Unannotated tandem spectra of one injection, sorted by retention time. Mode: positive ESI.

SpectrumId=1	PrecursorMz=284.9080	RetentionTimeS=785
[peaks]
{84.0091, 95};{210.8837, 219};{216.8255, 131};{219.0783, 106};{228.9029, 128};{233.8950, 201};{238.8792, 150};{250.2994, 120}
{256.8632, 106};{261.8918, 1000};{262.8923, 285};{263.8932, 394};{279.9063, 383};{283.1628, 102}

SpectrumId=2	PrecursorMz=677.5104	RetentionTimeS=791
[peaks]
{111.1146, 61};{169.0840, 63};{415.3268, 78};{426.8946, 63};{435.2886, 143};{436.2927, 108};{514.9629, 65};{590.4631, 96}
{609.3731, 76};{630.5142, 63};{674.5464, 268};{675.4576, 96};{675.5135, 115};{677.5122, 1000}

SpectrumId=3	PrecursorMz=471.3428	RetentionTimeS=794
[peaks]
{104.9935, 67};{119.0106, 75};{156.9963, 48};{190.8978, 50};{207.0162, 77};{272.9670, 48};{304.9738, 50};{306.8918, 48}
{328.2045, 61};{340.0518, 67};{352.7953, 52};{390.7755, 54};{413.3200, 54};{471.3372, 1000}

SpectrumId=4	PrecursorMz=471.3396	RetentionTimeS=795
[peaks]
{104.9932, 161};{119.0061, 37};{184.8855, 35};{190.8968, 35};{226.0883, 51};{273.1432, 74};{332.2677, 35};{351.7098, 43}
{365.3111, 37};{365.9756, 46};{370.1648, 35};{431.7850, 39};{435.2443, 54};{471.3385, 1000}

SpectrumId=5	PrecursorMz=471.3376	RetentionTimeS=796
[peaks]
{162.9456, 144};{184.8941, 158};{229.0389, 92};{286.8173, 102};{315.0799, 116};{329.1527, 92};{372.1065, 92};{413.0669, 99}
{415.2968, 127};{428.9843, 95};{468.2664, 99};{469.0436, 99};{469.2555, 127};{471.3416, 1000}

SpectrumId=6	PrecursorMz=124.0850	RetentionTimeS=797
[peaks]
{123.0524, 12};{123.0895, 129};{123.9633, 12};{124.0134, 11};{124.0336, 32};{124.0853, 1000}

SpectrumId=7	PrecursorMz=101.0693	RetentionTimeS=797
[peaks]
{88.4999, 23};{101.0696, 1000}

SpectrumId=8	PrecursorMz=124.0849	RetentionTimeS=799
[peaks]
{83.0614, 26};{100.9489, 10};{107.0583, 10};{119.9574, 8};{124.0843, 1000}

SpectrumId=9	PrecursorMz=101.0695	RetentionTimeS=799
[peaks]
{91.5056, 43};{101.0698, 1000}

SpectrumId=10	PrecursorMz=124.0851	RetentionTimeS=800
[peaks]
{83.0584, 20};{115.9650, 10};{124.0854, 1000}

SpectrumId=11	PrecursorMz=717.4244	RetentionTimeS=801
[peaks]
{151.1086, 136};{184.8874, 70};{193.1565, 152};{203.0967, 70};{233.1030, 69};{308.2750, 57};{357.1597, 64};{441.2115, 100}
{497.2790, 1000};{498.2832, 271};{526.3674, 67};{639.1142, 64};{714.4514, 70};{717.4261, 743}

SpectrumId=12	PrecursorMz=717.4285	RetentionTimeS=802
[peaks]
{282.2837, 226};{301.1728, 132};{421.2563, 121};{441.2156, 214};{497.2782, 1000};{499.2805, 148};{588.5059, 272};{589.4888, 261}
{659.8682, 136};{672.6335, 132};{715.3789, 132};{715.5051, 136};{715.6712, 128};{717.4181, 335}

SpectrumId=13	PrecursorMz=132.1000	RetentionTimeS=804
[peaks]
{86.0961, 1000};{90.0557, 71};{92.9030, 53};{97.0125, 178};{112.0200, 93};{121.9623, 249};{132.0986, 227}

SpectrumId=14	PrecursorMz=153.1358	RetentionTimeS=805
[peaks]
{135.9214, 41};{153.1351, 1000}

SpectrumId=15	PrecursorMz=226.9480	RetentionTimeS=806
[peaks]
{90.9767, 1000};{108.9837, 244};{117.9774, 390};{119.9801, 228};{127.9743, 553};{129.8535, 219};{140.9931, 561};{143.9576, 471}
{158.9618, 374};{161.9704, 602};{179.9754, 488};{184.0209, 236};{184.9845, 211};{185.2068, 244}

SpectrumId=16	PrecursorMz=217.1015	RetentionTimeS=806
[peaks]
{80.9459, 306};{90.9762, 164};{135.9338, 100};{137.9234, 43};{148.9344, 93};{151.9319, 71};{153.9311, 89};{157.9836, 82}
{171.9452, 57};{175.0920, 57};{192.9653, 82};{217.1026, 1000}

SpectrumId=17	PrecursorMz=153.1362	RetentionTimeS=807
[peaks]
{95.0575, 75};{112.1106, 69};{115.9614, 66};{127.8574, 138};{132.0043, 32};{151.0783, 92};{153.1374, 1000}

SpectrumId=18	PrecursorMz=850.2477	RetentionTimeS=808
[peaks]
{223.0596, 195};{225.0402, 212};{267.9961, 134};{281.0502, 214};{285.0060, 281};{299.0569, 344};{300.0563, 160};{355.0684, 1000}
{357.0681, 186};{359.0236, 297};{371.1002, 448};{372.0939, 219};{429.0904, 273};{445.1179, 253}

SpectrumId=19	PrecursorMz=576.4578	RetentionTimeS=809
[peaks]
{109.1050, 61};{142.9325, 39};{164.9184, 129};{208.8887, 42};{238.9076, 37};{264.9963, 40};{284.2833, 53};{286.2969, 45}
{330.7749, 40};{348.2498, 39};{415.7545, 42};{573.3871, 142};{574.3663, 74};{576.4619, 1000}

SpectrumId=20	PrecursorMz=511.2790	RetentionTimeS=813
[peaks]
{121.1028, 45};{142.9358, 1000};{184.0138, 68};{264.2452, 44};{283.2768, 52};{343.0664, 50};{385.2302, 41};{393.0416, 45}
{468.9834, 42};{471.8560, 42};{479.4319, 54};{508.2656, 63};{509.2280, 44};{511.2801, 336}

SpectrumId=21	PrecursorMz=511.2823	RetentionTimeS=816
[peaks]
{95.0843, 45};{110.1076, 52};{117.9647, 45};{142.9371, 1000};{144.9348, 65};{169.9774, 67};{206.8871, 59};{227.1999, 52}
{474.3011, 52};{503.8340, 54};{509.2344, 79};{509.2931, 97};{509.3318, 77};{511.2797, 205}

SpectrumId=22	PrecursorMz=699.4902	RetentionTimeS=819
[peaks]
{149.0840, 70};{152.0549, 59};{276.1761, 68};{312.2441, 74};{325.1682, 70};{397.9735, 59};{419.2521, 161};{420.2651, 68}
{536.9005, 59};{695.7155, 110};{696.5061, 83};{697.2887, 76};{697.4773, 114};{699.4880, 1000}

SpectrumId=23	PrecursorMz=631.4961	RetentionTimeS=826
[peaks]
{362.1896, 149};{418.2505, 190};{419.2534, 57};{474.3140, 333};{475.3155, 87};{530.3758, 277};{531.3748, 82};{586.3793, 51}
{586.4355, 1000};{587.4437, 310};{588.4435, 67};{628.4191, 92};{628.5051, 56};{628.7414, 54}

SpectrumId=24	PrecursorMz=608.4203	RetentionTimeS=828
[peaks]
{187.9992, 91};{216.9174, 53};{226.9509, 57};{242.8678, 57};{282.2811, 105};{299.3120, 59};{310.3085, 79};{340.9524, 57}
{477.4639, 57};{506.2338, 53};{565.5728, 178};{571.7366, 65};{605.3957, 103};{608.4196, 1000}

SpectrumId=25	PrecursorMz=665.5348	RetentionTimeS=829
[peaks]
{116.1030, 37};{216.1862, 37};{229.1469, 46};{325.2347, 42};{330.8138, 31};{344.8587, 56};{391.3676, 30};{453.8465, 31}
{619.5297, 31};{647.3568, 36};{662.5172, 41};{663.1296, 31};{663.4363, 64};{665.5368, 1000}

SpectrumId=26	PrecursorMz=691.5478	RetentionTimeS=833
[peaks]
{153.0494, 17};{191.9007, 13};{235.1683, 13};{249.1552, 15};{263.1710, 15};{280.8351, 14};{289.2012, 15};{353.2678, 63}
{620.7690, 13};{645.4677, 13};{680.3032, 14};{688.5587, 14};{689.4812, 15};{691.5489, 1000}

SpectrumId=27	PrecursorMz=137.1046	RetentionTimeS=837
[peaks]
{80.9460, 152};{116.9683, 170};{137.1074, 1000}

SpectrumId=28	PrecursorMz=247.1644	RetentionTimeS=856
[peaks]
{80.9469, 148};{87.9782, 67};{124.0859, 1000};{149.0871, 49};{161.9712, 85};{162.0405, 76};{166.1096, 135};{202.1281, 117}
{222.9621, 90};{228.2245, 72};{247.1608, 547}

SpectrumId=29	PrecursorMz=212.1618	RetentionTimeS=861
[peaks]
{82.9291, 81};{130.0838, 1000};{131.0917, 81};{157.0600, 86};{170.1325, 104};{170.1798, 122};{171.0787, 63};{172.1102, 131}
{188.9309, 99}

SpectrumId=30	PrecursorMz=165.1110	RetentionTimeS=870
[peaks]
{119.0741, 83};{119.9727, 66};{122.0984, 69};{124.0854, 386};{125.0752, 109};{148.0554, 40};{165.1111, 1000}

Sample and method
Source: Mus musculus
Instrument: maXis
Preparation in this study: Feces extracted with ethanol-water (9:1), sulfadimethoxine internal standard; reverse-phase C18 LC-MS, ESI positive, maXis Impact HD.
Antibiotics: none
Genotype: wild type
Extract: ethanol-water (9:1)
Time: 11 months
Strain: C57Bl/6
Health: NASH,lean, adenomas
Treatment: normal chow diet
Material: feces
Method: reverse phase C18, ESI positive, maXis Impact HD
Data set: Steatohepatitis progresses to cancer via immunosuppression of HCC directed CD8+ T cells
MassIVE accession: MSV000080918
